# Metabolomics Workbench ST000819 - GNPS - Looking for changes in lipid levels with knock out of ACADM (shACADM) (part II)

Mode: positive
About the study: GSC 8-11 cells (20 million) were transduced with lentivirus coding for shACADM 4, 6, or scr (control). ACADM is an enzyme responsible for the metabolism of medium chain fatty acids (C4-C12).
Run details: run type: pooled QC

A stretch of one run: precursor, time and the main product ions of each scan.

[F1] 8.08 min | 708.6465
strong (>30%): 88.1142 708.6444
medium (5-30%): 369.3549 593.5240 593.5699 603.5820 667.2201 673.5622 691.4812

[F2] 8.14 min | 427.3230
strong (>30%): 427.3274
medium (5-30%): 162.9450 264.2685 418.3238
weak (<5%): 136.9228 139.1123 184.0756 185.1227 222.0197 295.2040 315.2407 376.3884 406.3312 418.3479

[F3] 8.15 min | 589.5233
strong (>30%): 589.5233
medium (5-30%): 59.0623
weak (<5%): 59.0751 370.3591 554.5359

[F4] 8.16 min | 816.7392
strong (>30%): 184.0722 185.0757
medium (5-30%): 798.6891 814.0793
weak (<5%): 125.0001

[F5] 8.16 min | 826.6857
strong (>30%): 815.6932
medium (5-30%): 184.0731 654.6109 778.6044
weak (<5%): 809.6299

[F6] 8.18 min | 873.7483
strong (>30%): 815.6957 873.7382
medium (5-30%): 184.0727

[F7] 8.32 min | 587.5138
strong (>30%): 59.0643 313.2715 552.5063
medium (5-30%): 552.5237 570.4962 570.5502

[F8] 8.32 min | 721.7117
strong (>30%): 721.7100
medium (5-30%): 88.1135 369.3477 370.3564 580.5327 604.5959 616.5956
weak (<5%): 59.0653 262.2508 264.2684 604.6231 620.5235 634.5825 634.6132

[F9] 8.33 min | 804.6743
strong (>30%): 804.6658
medium (5-30%): 413.2654 414.2668 505.3861 787.6413
weak (<5%): 184.0717 575.4941 577.4977 577.5208 603.5375 621.4769 663.6132 745.4797 769.6132

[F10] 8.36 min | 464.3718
strong (>30%): 74.0989 434.3317 464.3689
medium (5-30%): 223.0666 341.0168 343.0183 429.0831 447.1126 447.3690
weak (<5%): 422.4378 425.3269 431.0812 447.3278 447.3824

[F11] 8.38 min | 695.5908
strong (>30%): 580.5334
medium (5-30%): 604.5973 622.6050
weak (<5%): 74.0994

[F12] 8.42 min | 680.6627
strong (>30%): 680.6609
medium (5-30%): 59.0640 381.2994 383.3147 663.4507
weak (<5%): 369.3476 407.3148 435.3485 463.3772 547.4709 575.5031 603.5309 604.6022 607.3899

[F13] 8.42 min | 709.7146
strong (>30%): 709.7145
medium (5-30%): 88.1133 604.5981 622.6135
weak (<5%): 236.2417 264.2682 586.5924

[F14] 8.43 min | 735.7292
strong (>30%): 735.7319
medium (5-30%): 88.1137 630.6149 648.6271
weak (<5%): 264.2689 733.3839

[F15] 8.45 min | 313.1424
strong (>30%): 91.0556 149.0243 205.0868 313.1428
medium (5-30%): 239.0681 278.2136 295.2205 296.2241 296.2353
weak (<5%): 59.0645 170.0890 277.2164 296.1658 296.1927

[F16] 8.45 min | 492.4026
strong (>30%): 102.1291 475.2935 492.4023
medium (5-30%): 101.1050 149.0234 307.1065 363.1707 391.2826 419.2318

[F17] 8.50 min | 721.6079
strong (>30%): 604.5968 630.6151 648.6341
medium (5-30%): 59.0641 74.0992 262.2515 321.2129 369.3535 370.3529 580.5372 600.6108 622.6139 661.4994 704.5612

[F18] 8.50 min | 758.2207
strong (>30%): 758.2193
medium (5-30%): 281.0500 341.0165 429.0885 503.1053
weak (<5%): 147.0658 184.0723 207.0325 221.0834 295.1014 326.9600 355.0688 415.0343 741.1889

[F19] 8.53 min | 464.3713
strong (>30%): 74.0991 464.3721
medium (5-30%): 343.0132 447.1113 447.3799
weak (<5%): 88.1113 149.0234 341.0171 429.0919 429.3734 447.3511

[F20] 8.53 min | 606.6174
strong (>30%): 606.6145
medium (5-30%): 266.2839 340.3561 588.6031
weak (<5%): 284.2966

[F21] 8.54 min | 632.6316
strong (>30%): 632.6288
medium (5-30%): 266.2838 614.6174
weak (<5%): 262.2503 263.2544 264.2574 268.2991 284.2942 366.3733

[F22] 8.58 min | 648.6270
strong (>30%): 262.2521 630.6144 648.6237
medium (5-30%): 280.2626 612.6038
weak (<5%): 264.2674

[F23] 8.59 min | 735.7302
strong (>30%): 618.6176 735.7295
medium (5-30%): 88.1138 264.2678 282.2752 600.6202 630.6116 636.6263 648.6273 718.5442
weak (<5%): 262.2584 339.2852 419.3220 630.6416

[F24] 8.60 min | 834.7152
strong (>30%): 799.6738 834.7079
medium (5-30%): 517.4249 521.4527 571.4673 573.4854 599.5051 781.6756
weak (<5%): 261.2213 543.4379 545.4565

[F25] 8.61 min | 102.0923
strong (>30%): 58.0683 60.0487 60.0846
medium (5-30%): 72.0833 74.0994 102.0922

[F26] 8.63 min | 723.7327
strong (>30%): 88.1139 370.3528 723.7301
medium (5-30%): 369.3494 618.6149 636.6247
weak (<5%): 147.1181 161.1305 264.2682 301.2169 600.6072 670.5615 688.5678 706.5775

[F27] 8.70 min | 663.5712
strong (>30%): 645.6320
medium (5-30%): 262.2519 264.2662 265.2697 369.3527 495.2634 551.3297 607.3873 627.5949 645.5499
weak (<5%): 263.2634 295.2340 429.3786 430.3820

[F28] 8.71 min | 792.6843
strong (>30%): 792.6803
medium (5-30%): 88.1146
weak (<5%): 184.0724 308.2921 369.3484 387.2962 493.3878 607.5651 734.6312 757.6232 757.6659 774.5536 775.6487 790.2084

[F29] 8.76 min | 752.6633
strong (>30%): 752.6585
medium (5-30%): 88.1137 549.4845
weak (<5%): 74.0989 88.0751 102.1300 132.1389 429.3701 493.4211 521.4526 577.5083 632.6400 717.5818 735.6091

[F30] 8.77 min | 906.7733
strong (>30%): 906.7672
medium (5-30%): 577.5181 589.4813 615.4964 747.6086 871.7322
weak (<5%): 184.0717 277.2163 467.3721 491.3737 493.3878 507.4071 533.4160 853.7263
